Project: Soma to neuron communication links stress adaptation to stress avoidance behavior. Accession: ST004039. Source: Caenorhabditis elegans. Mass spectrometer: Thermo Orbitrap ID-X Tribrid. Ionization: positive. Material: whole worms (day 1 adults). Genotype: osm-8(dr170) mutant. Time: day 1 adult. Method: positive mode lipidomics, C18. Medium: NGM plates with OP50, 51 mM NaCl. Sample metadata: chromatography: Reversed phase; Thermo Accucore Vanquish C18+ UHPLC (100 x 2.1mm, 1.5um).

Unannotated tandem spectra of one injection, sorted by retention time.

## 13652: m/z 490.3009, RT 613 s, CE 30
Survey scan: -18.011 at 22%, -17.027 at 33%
strong (>30%): 58.271 88.112 96.985 98.497

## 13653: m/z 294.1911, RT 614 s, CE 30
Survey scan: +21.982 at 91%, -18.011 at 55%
strong (>30%): 69.196 132.107 138.449 163.900 231.097

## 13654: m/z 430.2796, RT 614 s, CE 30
strong (>30%): 50.453 74.274 81.709 88.112 92.155 211.449 254.559 335.286

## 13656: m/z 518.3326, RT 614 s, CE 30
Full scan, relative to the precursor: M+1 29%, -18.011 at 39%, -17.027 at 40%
strong (>30%): 75.930 107.628 128.461 155.850

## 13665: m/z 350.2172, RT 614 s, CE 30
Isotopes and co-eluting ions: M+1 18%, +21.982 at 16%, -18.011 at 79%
strong (>30%): 50.395 53.134 63.399 71.049 71.889 82.668 88.413 137.392 183.068 269.432

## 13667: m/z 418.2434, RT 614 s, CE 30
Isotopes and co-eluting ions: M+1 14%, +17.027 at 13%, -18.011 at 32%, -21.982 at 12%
strong (>30%): 57.829 88.112 92.146 114.148 173.261 413.801

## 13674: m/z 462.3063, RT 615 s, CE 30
strong (>30%): 60.065 61.028 97.064 155.800 165.841

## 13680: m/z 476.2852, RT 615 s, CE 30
strong (>30%): 88.112 97.065 122.068 188.032 465.028

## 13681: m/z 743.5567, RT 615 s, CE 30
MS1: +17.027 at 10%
strong (>30%): 184.073
medium (5-30%): 570.549
weak (<5%): 86.096

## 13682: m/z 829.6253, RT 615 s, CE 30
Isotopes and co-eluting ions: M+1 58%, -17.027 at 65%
strong (>30%): 146.982 184.073 647.501 771.482
medium (5-30%): 103.075 116.878 625.522

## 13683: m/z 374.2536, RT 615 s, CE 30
strong (>30%): 60.750 105.985 123.958

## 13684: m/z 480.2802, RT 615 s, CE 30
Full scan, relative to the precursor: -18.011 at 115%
strong (>30%): 60.206 64.724 65.839 80.907 133.561 234.631 394.595

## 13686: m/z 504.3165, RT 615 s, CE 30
strong (>30%): 75.507 88.112 129.247 165.704 298.137 367.764

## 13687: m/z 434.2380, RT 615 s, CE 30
strong (>30%): 64.746 85.741 92.735 97.065 108.006 369.360

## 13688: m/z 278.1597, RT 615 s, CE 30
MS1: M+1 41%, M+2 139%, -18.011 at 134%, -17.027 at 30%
strong (>30%): 149.023
medium (5-30%): 76.975 106.047 115.075

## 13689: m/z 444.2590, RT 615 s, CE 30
strong (>30%): 61.199 87.567 88.112 108.158 161.552 269.267 284.485

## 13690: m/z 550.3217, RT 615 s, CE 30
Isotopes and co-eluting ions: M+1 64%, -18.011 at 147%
strong (>30%): 68.570 98.337

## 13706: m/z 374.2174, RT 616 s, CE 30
strong (>30%): 67.028 88.112 95.024 285.734

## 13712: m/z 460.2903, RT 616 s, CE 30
strong (>30%): 59.060 88.112 102.127 119.086 153.811 159.066 383.319 452.835

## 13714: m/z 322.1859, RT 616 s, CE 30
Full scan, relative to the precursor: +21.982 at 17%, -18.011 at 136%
strong (>30%): 56.767 86.036 164.880 205.391

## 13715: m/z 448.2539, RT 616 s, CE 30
strong (>30%): 88.112
medium (5-30%): 81.869 187.856 321.241 380.228

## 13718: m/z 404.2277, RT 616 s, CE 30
strong (>30%): 68.909 88.112 113.919 191.211 349.081

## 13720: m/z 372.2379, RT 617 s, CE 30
strong (>30%): 69.912 74.097 88.112 127.851 134.969 230.112 354.777

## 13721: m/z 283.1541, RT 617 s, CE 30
strong (>30%): 50.390 55.474 144.583 207.856

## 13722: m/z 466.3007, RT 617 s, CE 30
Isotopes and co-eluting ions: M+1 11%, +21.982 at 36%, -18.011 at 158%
strong (>30%): 64.562 73.289 97.064 111.334 120.117 131.343 138.498 178.565

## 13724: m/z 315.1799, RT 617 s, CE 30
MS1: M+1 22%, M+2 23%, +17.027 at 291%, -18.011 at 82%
strong (>30%): 77.063 78.114 110.449

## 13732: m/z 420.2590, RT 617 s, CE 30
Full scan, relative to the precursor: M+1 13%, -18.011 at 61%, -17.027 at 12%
strong (>30%): 58.413 59.060 79.188 88.112 119.795 228.309 245.829

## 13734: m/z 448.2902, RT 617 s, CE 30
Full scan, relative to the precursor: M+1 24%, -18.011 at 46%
strong (>30%): 88.112 97.065
medium (5-30%): 68.973 281.274 287.863

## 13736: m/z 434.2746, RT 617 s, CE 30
strong (>30%): 59.060 88.112 247.140 319.370

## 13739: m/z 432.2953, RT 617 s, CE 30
strong (>30%): 88.112
medium (5-30%): 119.085 269.335 380.845
